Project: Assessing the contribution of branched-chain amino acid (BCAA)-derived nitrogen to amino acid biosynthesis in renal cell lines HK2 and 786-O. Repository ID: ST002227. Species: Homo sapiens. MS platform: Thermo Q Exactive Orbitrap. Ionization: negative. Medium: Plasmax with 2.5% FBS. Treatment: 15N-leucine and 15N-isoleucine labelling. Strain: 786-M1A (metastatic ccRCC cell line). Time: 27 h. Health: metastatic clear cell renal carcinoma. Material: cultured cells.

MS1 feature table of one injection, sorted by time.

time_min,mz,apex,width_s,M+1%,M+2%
13.04,478.826,6.2e4,13,-,-
13.07,371.537,6.4e5,10,43,-
13.07,133.086,5.9e4,11,-,-
13.09,744.082,3.6e5,11,41,15
13.09,284.910,2.3e5,22,-,-
13.09,480.981,9.7e4,19,-,-
13.09,158.009,7.9e4,24,-,-
13.09,211.133,7.2e4,18,-,-
13.11,103.999,6.1e5,27,-,-
13.11,125.900,1.9e5,28,-,-
13.11,209.030,1.9e5,32,-,-
13.11,588.073,1.8e5,12,-,-
13.11,262.962,6.1e4,19,-,-
13.11,342.928,5.7e4,17,-,-
13.11,275.053,5.5e4,8,-,-
13.13,282.952,7.0e5,10,-,-
13.13,196.885,2.4e5,15,-,-
13.13,115.003,2.0e5,33,-,-
13.13,97.959,1.4e5,13,-,-
13.13,275.088,5.7e4,12,-,-
13.15,174.937,4.7e5,10,-,-
13.15,194.927,4.0e5,8,-,-
13.15,107.934,3.5e5,57,-,-
13.15,254.903,3.1e5,10,-,-
13.15,194.868,1.5e5,101,-,-
13.15,272.913,1.3e5,9,-,-
13.15,94.993,1.1e5,10,-,-
13.15,216.919,1.0e5,13,-,-
13.15,130.022,8.8e4,15,-,-
13.15,114.936,8.8e4,78,-,-
13.15,196.923,6.3e4,17,-,-
13.15,350.890,5.9e4,10,-,-
13.15,314.870,5.0e4,8,-,-
13.17,85.029,3.9e5,13,-,-
13.17,118.942,1.6e5,15,-,-
13.17,252.914,1.3e5,10,-,-
13.17,348.902,8.8e4,14,-,-
13.17,125.097,8.4e4,265,-,-
13.17,314.895,5.2e4,10,-,-
13.20,84.009,6.5e5,14,-,-
13.20,264.942,6.0e5,8,-,-
13.20,367.017,3.8e5,11,-,-
13.20,76.970,2.1e5,49,-,-
13.20,611.143,2.0e5,13,61,30
13.20,368.013,9.9e4,11,-,-
13.20,176.926,9.8e4,9,-,-
13.20,603.964,9.2e4,11,-,-
13.20,270.924,7.4e4,17,-,-
13.20,309.100,7.2e4,38,-,-
13.20,330.891,5.4e4,19,-,-
13.22,527.954,6.5e5,43,-,-
13.22,266.899,3.8e5,10,-,-
13.22,305.068,1.4e5,11,48,-
13.22,352.967,1.4e5,10,-,-
13.22,276.869,8.6e4,23,-,-
13.22,239.128,5.8e4,11,-,-
13.22,371.065,5.2e4,23,-,-
13.24,264.951,2.9e5,10,-,-
13.24,324.918,2.2e5,11,-,-
13.24,196.866,1.6e5,48,-,-
13.24,334.957,1.4e5,8,-,-
13.24,226.941,1.3e5,13,-,-
13.24,261.072,8.6e4,11,-,-
13.24,545.967,7.7e4,32,-,-
13.24,625.945,7.2e4,25,-,-
13.24,306.907,7.1e4,17,-,-
13.24,254.990,7.1e4,10,-,-
13.24,148.964,5.6e4,9,-,-
13.26,244.951,3.5e5,10,-,-
13.26,96.984,6.9e4,21,-,-
13.28,263.474,2.3e5,33,34,-
13.28,275.871,2.3e5,36,15,-
13.28,247.056,2.0e5,12,-,-
13.28,322.929,1.5e5,12,-,-
13.28,276.072,9.3e4,9,-,-
13.28,353.848,8.8e4,27,-,-
13.28,248.053,8.2e4,10,-,-
13.28,179.891,5.0e4,15,-,-
13.30,105.936,7.0e5,36,-,-
13.30,96.977,1.7e5,6,-,-
13.30,94.993,1.4e5,9,-,-
13.30,625.933,6.3e4,19,-,-
13.30,93.019,6.0e4,254,-,-
13.32,264.474,6.5e4,16,-,-
13.32,346.055,5.5e4,26,-,-
13.32,253.923,5.2e4,20,-,-
13.34,528.953,3.2e5,38,52,15
13.34,274.056,2.3e5,11,-,-
13.34,125.900,2.1e5,19,-,-
13.37,352.849,3.7e5,31,-,-
13.37,312.890,1.7e5,19,-,-
13.37,196.903,1.4e5,6,-,-
13.37,192.919,1.2e5,188,-,-
13.37,228.920,1.2e5,18,-,-
13.37,527.972,6.3e4,10,-,-
13.37,275.053,5.5e4,9,-,-
13.39,88.988,4.2e5,18,-,-
13.39,402.010,1.3e5,28,-,-
13.39,335.100,6.7e4,23,-,-
13.39,543.933,6.6e4,24,-,-
13.39,350.900,5.4e4,28,-,-
13.41,252.923,4.1e5,25,-,-
13.41,330.901,1.6e5,19,16,-
13.41,430.825,7.4e4,22,-,-
13.41,508.988,6.5e4,24,-,-
13.41,273.001,5.7e4,11,-,-
13.43,290.967,8.0e4,13,-,-
13.43,340.930,5.2e4,11,-,-
13.43,500.809,5.1e4,11,-,-
13.45,138.019,6.0e5,5,-,-
13.45,118.951,3.2e5,8,-,-
13.45,358.868,9.1e4,77,-,-
13.45,219.163,8.8e4,13,-,-
13.47,260.891,1.6e5,97,-,-
13.47,254.874,6.8e4,99,-,-
13.47,354.060,6.1e4,8,-,-
13.47,189.040,5.7e4,17,-,-
13.47,176.895,5.2e4,22,-,-
13.49,94.993,1.7e5,11,-,-
13.49,262.056,1.3e5,10,-,-
13.49,195.991,5.5e4,15,-,-
13.51,87.008,1.9e5,5,-,-
13.51,198.954,8.4e4,241,-,-
13.51,250.941,5.4e4,10,-,-
13.53,84.009,7.1e5,17,-,-
13.53,138.019,6.1e5,6,9,-
13.53,99.925,1.0e5,31,-,-
13.53,372.970,6.9e4,21,-,-
13.53,248.938,6.5e4,11,-,-
13.53,191.003,5.4e4,8,-,-
13.55,129.019,3.1e5,11,-,-
13.55,96.972,1.1e5,31,-,-
13.55,175.024,9.0e4,25,-,-
13.58,290.944,6.1e4,16,-,-
13.58,275.016,6.0e4,18,-,-
13.58,184.954,5.3e4,14,-,-
13.60,118.951,3.0e5,38,-,-
13.60,604.068,1.9e5,10,28,-
13.60,205.034,1.7e5,14,-,-
13.62,300.884,8.5e4,108,-,-
13.62,219.186,8.0e4,11,-,-
13.62,180.066,6.1e4,228,-,-
13.64,191.011,3.8e5,24,-,-
13.64,94.993,1.7e5,9,-,-
13.64,190.991,1.5e5,18,-,-
13.64,191.093,5.8e4,10,-,-
13.64,293.996,5.4e4,13,-,-
13.66,87.008,2.0e5,13,-,-
13.66,117.055,7.0e4,60,-,-
13.66,213.185,6.7e4,202,-,-
13.66,191.000,6.0e4,10,-,-
13.66,166.022,5.5e4,42,-,-
13.68,147.029,2.7e5,45,-,-
13.68,191.026,2.2e5,25,-,-
13.68,96.009,2.1e5,316,-,-
13.68,85.029,1.8e5,8,-,-
13.70,105.936,5.5e5,8,-,-
13.70,114.056,1.9e5,28,-,-
13.70,115.003,1.8e5,80,-,-
13.70,188.092,7.3e4,69,-,-
13.72,84.009,8.2e5,28,4,-
13.72,126.905,4.2e5,51,-,-
13.72,107.934,3.5e5,34,-,-
13.72,125.900,2.2e5,6,-,-
13.72,294.992,1.7e5,29,-,-
13.72,88.048,6.8e4,268,-,-
13.72,88.004,6.1e4,15,-,-
13.72,191.036,6.0e4,25,-,-
13.74,191.012,3.5e5,14,-,-
13.74,129.019,3.1e5,18,-,-
13.74,304.078,2.0e5,10,-,-
13.74,190.993,1.6e5,14,-,-
13.74,305.074,9.1e4,9,-,-
13.74,143.034,5.0e4,70,-,-
13.76,125.900,2.2e5,9,-,-
13.76,94.993,1.8e5,8,-,-
13.76,191.048,1.6e5,14,-,-
13.76,380.850,7.5e4,53,-,-
13.76,294.867,7.1e4,63,-,-
13.78,76.970,1.9e5,11,-,-
13.78,99.925,1.1e5,14,-,-
13.78,149.060,7.3e4,218,-,-
13.78,174.012,6.3e4,23,-,-
13.81,121.029,8.0e5,60,-,-
13.81,96.977,2.3e5,26,-,-
13.81,85.029,1.6e5,36,-,-
13.81,212.834,8.6e4,10,-,-
13.81,240.143,7.9e4,30,-,-
13.83,126.905,3.7e5,16,-,-
13.83,155.071,5.7e4,146,-,-
13.83,126.056,5.3e4,20,-,-
13.83,191.054,5.2e4,21,-,-
13.85,154.998,7.3e4,14,-,-
13.87,248.022,3.0e5,14,-,-
13.87,483.957,2.9e5,36,23,-
13.87,422.087,1.3e5,10,-,-
13.87,402.832,6.5e4,50,-,-
13.87,209.008,5.3e4,30,-,-
13.89,138.019,6.2e5,10,-,-
13.89,204.033,1.2e5,14,-,-
13.91,94.993,2.2e5,11,-,-
13.91,161.045,6.8e4,51,-,-
13.91,140.071,5.8e4,37,-,-
13.93,96.960,2.6e5,15,-,-
13.93,504.928,2.1e5,34,38,-
13.93,125.900,1.6e5,11,-,-
13.93,330.860,1.2e5,37,-,-
13.95,143.915,2.4e5,248,-,-
13.95,442.016,9.8e4,38,-,-
13.95,251.961,9.4e4,30,-,-
13.95,135.056,7.9e4,14,-,-
13.95,504.944,5.8e4,8,-,-
13.97,129.092,4.4e5,47,-,-
13.97,80.917,2.2e5,45,-,-
13.97,255.880,5.5e4,20,-,-
13.99,138.019,5.1e5,11,-,-
13.99,76.970,2.0e5,20,-,-
13.99,99.925,1.5e5,15,-,-
13.99,219.185,7.7e4,18,-,-
14.02,113.024,5.2e4,19,-,-
14.04,252.883,2.4e5,47,-,-
14.04,96.978,2.0e5,6,-,-
14.04,78.919,1.9e5,52,-,-
14.04,601.008,7.3e4,13,32,-
14.06,87.008,1.3e5,6,-,-
14.06,270.888,8.6e4,86,-,-
14.08,126.905,3.8e5,23,-,-
14.08,254.881,2.6e5,53,-,-
14.08,350.860,2.6e5,65,26,10
14.08,80.917,2.3e5,21,-,-
14.08,125.900,1.4e5,10,-,-
14.08,219.163,8.2e4,64,-,-
14.08,189.076,5.5e4,24,-,-
14.10,239.139,4.3e5,258,-,-
14.10,78.919,2.1e5,6,-,-
14.10,332.858,1.2e5,38,22,-
14.10,194.896,5.0e4,21,-,-
14.12,273.882,3.2e5,119,-,-
14.12,96.973,6.4e4,40,-,-
14.14,138.019,5.9e5,7,-,-
14.14,235.953,4.6e5,99,-,-
14.14,144.975,3.7e5,14,-,-
14.14,118.918,1.4e5,47,-,-
14.14,314.930,5.6e4,40,-,-
14.16,105.936,6.1e5,20,-,-
14.16,107.934,3.0e5,8,-,-
14.16,102.056,2.2e5,8,-,-
14.19,96.960,2.3e5,18,-,-
14.19,156.066,5.7e4,132,-,-
14.21,144.975,3.7e5,9,-,-
14.21,313.930,3.0e5,63,-,-
14.21,87.008,1.2e5,129,-,-
14.25,84.009,6.3e5,18,-,-
14.25,78.959,5.8e5,9,-,-
14.25,78.919,1.7e5,8,-,-
14.27,98.024,2.5e5,21,-,-
14.32,159.066,6.6e4,195,-,-
14.36,129.092,4.3e5,26,-,-
14.36,98.024,2.2e5,6,-,-
14.38,481.976,3.2e5,49,-,-
14.38,258.890,9.5e4,145,-,-
14.40,125.900,1.6e5,20,-,-
14.40,131.082,1.2e5,18,-,-
14.40,134.894,1.1e5,8,-,-
14.47,126.905,4.0e5,13,-,-
14.47,251.469,5.4e4,31,-,-
14.49,316.849,5.2e4,69,-,-
14.51,80.917,2.1e5,12,-,-
14.51,85.029,1.4e5,16,-,-
14.51,125.900,1.3e5,21,-,-
14.51,118.926,9.1e4,148,-,-
14.51,132.923,8.7e4,170,-,-
14.56,94.993,3.2e5,25,-,-
14.56,98.024,2.3e5,25,-,-
14.60,144.975,4.0e5,18,-,-
14.62,78.959,4.5e5,10,-,-
14.64,84.009,6.3e5,20,-,-
14.64,154.947,4.0e5,40,-,-
14.64,95.980,3.3e5,56,-,-
14.64,102.056,2.5e5,40,-,-
14.64,142.917,1.7e5,133,-,-
14.64,209.008,1.6e5,13,-,-
14.66,105.936,6.3e5,8,-,-
14.66,126.905,3.5e5,9,-,-
14.66,117.928,3.4e5,88,-,-
14.66,196.903,3.3e5,136,-,-
14.66,137.035,5.9e4,187,-,-
14.68,321.058,7.2e5,10,14,-
14.68,144.975,4.0e5,10,-,-
14.68,80.917,2.3e5,15,-,-
14.68,303.047,1.6e5,10,-,-
14.68,342.043,1.6e5,10,-,-
14.68,140.919,1.6e5,235,-,-
14.68,274.880,1.4e5,99,-,-
14.68,240.051,1.0e5,12,-,-
14.68,110.024,7.6e4,96,-,-
14.71,121.029,7.2e5,25,-,-
14.71,159.527,1.0e5,9,-,-
14.71,216.051,1.0e5,10,-,-
14.71,219.164,8.6e4,112,-,-
14.73,338.988,2.5e5,89,-,-
14.75,192.911,3.9e5,149,-,-
14.75,114.934,1.5e5,180,-,-
14.75,110.024,6.3e4,159,-,-
14.77,129.092,4.0e5,21,-,-
14.81,84.009,6.3e5,30,-,-
14.81,138.019,5.3e5,12,-,-
14.81,125.900,1.3e5,18,-,-
14.83,126.905,3.5e5,16,-,-
14.83,96.977,1.9e5,6,-,-
14.83,99.925,1.4e5,19,-,-
14.86,144.975,3.8e5,8,-,-
14.86,219.207,5.5e4,18,-,-
14.90,78.959,3.4e5,8,-,-
14.90,107.934,3.3e5,55,-,-
14.90,117.019,1.4e5,5,-,-
14.90,170.082,6.8e4,197,-,-
14.92,96.977,2.4e5,20,-,-
14.92,80.917,2.2e5,10,-,-
14.94,102.056,2.2e5,13,-,-
14.99,85.029,1.5e5,87,-,-
14.99,96.960,1.4e5,16,-,-
15.01,78.919,1.7e5,13,-,-
15.03,154.947,4.6e5,23,-,-
15.03,78.959,3.3e5,37,-,-
15.03,98.024,2.3e5,17,-,-
15.03,485.198,8.5e4,16,-,-
15.05,138.019,5.6e5,8,-,-
15.05,144.975,4.2e5,9,-,-
15.05,252.485,5.7e4,12,-,-
15.07,126.905,3.2e5,13,-,-
15.07,125.900,1.7e5,21,-,-
15.10,280.872,9.0e4,166,-,-
15.12,129.092,4.4e5,60,-,-
15.12,94.993,3.8e5,33,-,-
15.12,521.982,2.0e5,59,-,-
15.12,114.056,1.5e5,146,-,-
15.12,219.185,7.3e4,38,-,-
15.12,543.950,6.0e4,51,-,-
15.12,310.901,5.4e4,55,-,-
15.14,120.045,5.9e4,156,-,-
15.16,233.923,6.1e4,128,-,-
15.16,154.036,5.5e4,193,-,-
15.19,173.957,2.7e5,188,-,-
15.19,238.127,1.2e5,270,-,-
15.19,155.946,6.1e4,137,-,-
15.21,105.936,6.2e5,7,-,-
15.23,121.029,6.8e5,5,-,-
15.23,115.920,8.9e4,135,-,-
15.25,138.019,5.5e5,15,-,-
15.25,232.924,3.6e5,167,-,-
15.25,98.024,2.3e5,19,-,-
15.25,80.917,2.0e5,13,-,-
15.25,125.900,1.4e5,11,-,-
15.25,211.133,5.8e4,217,-,-
15.28,154.947,5.2e5,17,-,-
15.28,96.977,2.2e5,12,-,-
15.28,174.954,2.0e5,185,-,-
15.30,102.056,2.2e5,24,-,-
15.32,121.029,6.8e5,13,-,-
15.32,105.936,6.0e5,9,-,-
15.32,89.024,2.2e5,85,-,-
15.32,117.019,1.3e5,145,-,-
15.34,78.919,1.7e5,15,-,-
15.34,96.960,1.3e5,10,-,-
15.36,80.917,2.1e5,12,-,-
15.36,164.035,1.9e5,211,-,-
15.39,146.965,6.8e5,50,-,-
15.41,94.993,4.2e5,7,-,-
15.41,219.185,7.2e4,21,-,-
15.43,126.905,3.3e5,38,-,-
15.43,145.123,1.2e5,124,-,-
15.47,78.919,1.7e5,8,-,-
15.49,84.009,5.8e5,16,-,-
15.49,138.019,5.6e5,9,-,-
15.49,144.975,4.5e5,29,-,-
15.49,125.900,1.4e5,18,-,-
15.51,103.999,2.1e5,90,-,-
15.51,219.166,6.2e4,17,-,-
15.54,105.936,6.4e5,9,-,-
15.54,95.980,3.4e5,35,-,-
15.54,117.928,2.7e5,115,-,-
15.63,118.918,1.2e5,19,-,-
15.65,94.993,5.0e5,14,-,-
15.65,107.934,3.1e5,19,-,-
15.65,125.900,1.6e5,13,-,-
15.65,99.925,1.1e5,13,-,-
15.65,96.984,6.8e4,205,-,-
15.67,154.947,4.8e5,108,-,-
15.67,78.959,2.3e5,23,-,-
15.67,96.977,2.3e5,54,-,-
15.69,138.019,5.6e5,14,-,-
15.71,146.965,6.7e5,34,-,-
15.71,76.970,2.2e5,67,-,-
15.73,219.185,7.0e4,27,-,-
15.75,78.919,1.7e5,29,-,-
15.78,105.936,6.8e5,13,-,-
15.82,121.029,6.8e5,26,-,-
15.82,138.019,5.5e5,8,-,-
15.82,125.900,1.6e5,18,-,-
